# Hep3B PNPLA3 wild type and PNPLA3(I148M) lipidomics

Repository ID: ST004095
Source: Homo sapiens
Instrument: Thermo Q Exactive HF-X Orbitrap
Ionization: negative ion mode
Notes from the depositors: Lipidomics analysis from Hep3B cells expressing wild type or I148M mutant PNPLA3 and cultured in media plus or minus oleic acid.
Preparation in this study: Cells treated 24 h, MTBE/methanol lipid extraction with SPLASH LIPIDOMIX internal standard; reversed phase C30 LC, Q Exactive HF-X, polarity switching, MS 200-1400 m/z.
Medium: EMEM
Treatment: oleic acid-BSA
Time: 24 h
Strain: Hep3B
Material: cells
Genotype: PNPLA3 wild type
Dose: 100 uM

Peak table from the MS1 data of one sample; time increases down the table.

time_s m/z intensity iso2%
49 380.082 5.8e4 -
51 238.931 9.4e4 -
51 306.919 8.6e4 -
51 217.976 8.5e4 -
51 374.907 5.9e4 -
51 510.881 5.6e4 -
51 578.869 5.5e4 -
51 646.856 4.6e4 -
51 442.894 4.4e4 -
52 384.935 3.4e5 -
52 202.928 2.5e5 -
52 452.923 2.1e5 -
52 520.910 2.0e5 -
52 242.943 1.7e5 -
52 226.966 1.6e5 15
52 312.095 1.4e5 -
52 656.885 1.1e5 -
52 231.992 1.1e5 -
52 264.934 9.8e4 -
52 369.044 8.5e4 -
52 332.922 8.4e4 -
52 310.931 7.2e4 -
52 294.953 7.1e4 -
52 249.964 6.8e4 -
52 243.062 6.3e4 -
52 468.896 5.3e4 -
52 267.074 5.3e4 -
52 400.909 4.6e4 -
52 289.068 4.1e4 -
52 214.048 3.9e4 -
52 362.941 3.9e4 -
53 588.898 1.6e5 -
53 303.077 8.9e4 -
53 724.873 8.0e4 -
53 604.872 6.2e4 -
53 536.884 5.9e4 -
53 213.015 5.5e4 -
53 792.860 5.5e4 -
53 298.943 4.6e4 -
53 242.005 4.3e4 -
53 249.023 4.1e4 -
54 248.902 1.4e5 12
56 220.877 8.9e4 -
56 239.092 4.4e4 -
57 543.073 1.1e5 -
57 222.878 9.7e4 -
57 219.878 7.5e4 -
57 216.879 6.2e4 -
57 305.082 4.9e4 -
57 224.880 4.8e4 -
57 221.878 4.6e4 -
57 218.878 4.3e4 -
57 227.071 4.2e4 -
57 219.049 3.9e4 -
58 447.134 2.3e5 11
58 211.097 1.1e5 -
58 922.481 7.1e4 -
58 582.881 4.0e4 -
59 242.176 1.9e5 -
60 473.182 4.8e4 -
61 295.155 1.0e5 -
65 258.077 1.0e5 -
65 423.164 9.1e4 -
68 210.884 6.2e4 -
68 401.179 4.5e4 -
68 404.150 4.4e4 -
68 212.881 4.0e4 -
68 293.176 3.5e5 -
68 236.105 8.4e4 -
69 214.051 5.6e4 -
70 297.153 1.3e5 13
71 294.179 6.9e4 -
71 271.016 6.2e4 -
71 221.154 5.9e4 -
72 239.129 1.2e5 -
72 278.140 5.1e4 -
73 356.075 3.5e5 -
74 387.286 1.4e5 -
75 308.075 7.9e4 -
75 499.172 4.7e4 -
76 309.174 3.4e5 106
79 266.140 4.5e4 -
80 293.140 8.0e4 -
80 208.097 4.4e4 -
81 353.200 1.9e5 8
82 389.159 5.7e4 -
84 397.227 9.5e4 -
85 280.155 1.7e5 -
86 441.253 4.8e4 -
86 388.156 2.0e5 -
86 502.148 9.2e4 6
89 325.184 2.3e5 3
91 233.154 6.7e4 -
94 498.263 6.9e4 -
96 481.257 6.3e4 -
96 315.254 5.3e4 -
98 353.200 3.0e5 4
98 221.154 5.0e4 -
98 378.286 4.3e4 -
98 415.318 4.2e4 -
100 346.145 4.9e4 -
103 397.226 1.5e5 5
104 512.299 1.6e5 5
104 433.181 4.9e4 -
106 391.285 1.2e5 -
106 441.253 7.3e4 -
106 437.291 4.2e4 -
107 485.279 4.7e4 -
107 557.289 4.6e4 -
108 293.179 3.1e5 5
108 612.331 5.4e4 -
109 524.278 2.8e5 5
110 405.186 3.9e4 -
112 250.145 1.9e5 -
112 588.331 1.1e5 7
114 450.263 9.5e4 -
115 478.294 5.3e4 -
116 564.331 8.6e4 -
117 552.273 4.3e4 -
118 476.278 7.0e4 -
125 483.273 1.2e5 -
126 526.315 1.7e5 6
129 337.205 1.5e5 -
129 378.153 1.4e5 -
133 577.276 5.0e4 -
133 502.294 3.9e4 -
134 552.331 6.1e4 -
141 590.346 4.7e4 -
141 381.232 1.1e5 -
146 278.176 9.4e4 -
147 699.381 4.4e4 -
148 473.282 2.9e5 6
149 228.905 4.8e4 -
150 210.969 7.1e4 -
153 608.318 2.1e5 -
153 329.032 1.0e5 -
154 540.106 4.4e4 -
154 255.233 7.4e4 -
154 540.093 5.6e4 -
154 359.071 5.3e4 -
155 1035.662 8.1e4 -
155 676.305 7.5e4 -
155 609.321 7.2e4 -
156 670.289 4.9e4 -
156 744.293 4.5e4 -
156 536.689 4.3e4 -
156 447.275 4.0e4 -
157 520.265 7.2e4 -
158 214.415 6.3e4 -
158 401.083 5.3e4 -
158 302.829 4.3e4 -
159 321.210 1.2e5 -
159 515.262 1.1e5 -
159 348.954 6.0e4 -
160 232.986 1.9e5 -
160 275.076 8.1e4 -
160 709.365 7.1e4 -
160 212.964 5.0e4 -
162 212.979 3.0e5 -
162 441.247 1.0e5 -
162 634.334 9.7e4 -
163 703.349 5.6e4 -
163 1101.780 4.8e4 -
163 373.259 4.8e4 -
163 571.377 4.0e4 -
164 641.377 2.6e5 -
164 512.363 9.4e4 -
164 777.353 5.0e4 -
164 573.142 4.4e4 -
164 407.169 4.0e4 -
164 299.919 1.3e5 -
164 492.266 4.8e4 -
165 214.411 1.2e5 -
165 288.293 6.5e4 -
166 271.016 1.7e5 -
166 553.325 1.1e5 -
166 384.935 9.9e4 -
166 207.088 4.8e4 -
167 264.934 4.9e4 -
167 621.312 4.1e4 -
168 546.281 1.0e5 -
168 281.249 6.4e4 -
170 491.263 1.6e5 -
171 423.275 7.7e4 -
171 413.246 4.4e4 -
180 467.262 4.1e4 -
182 524.336 1.6e5 -
187 599.320 2.5e5 7
187 436.283 1.3e5 -
189 526.352 1.5e5 7
189 511.304 4.7e4 -
192 438.299 6.5e4 -
193 494.325 6.0e4 -
194 271.228 1.1e5 -
196 466.294 1.6e5 -
196 537.320 5.2e4 -
198 552.367 4.6e4 -
199 580.362 4.7e4 -
209 327.233 1.0e5 -
209 297.243 4.7e4 -
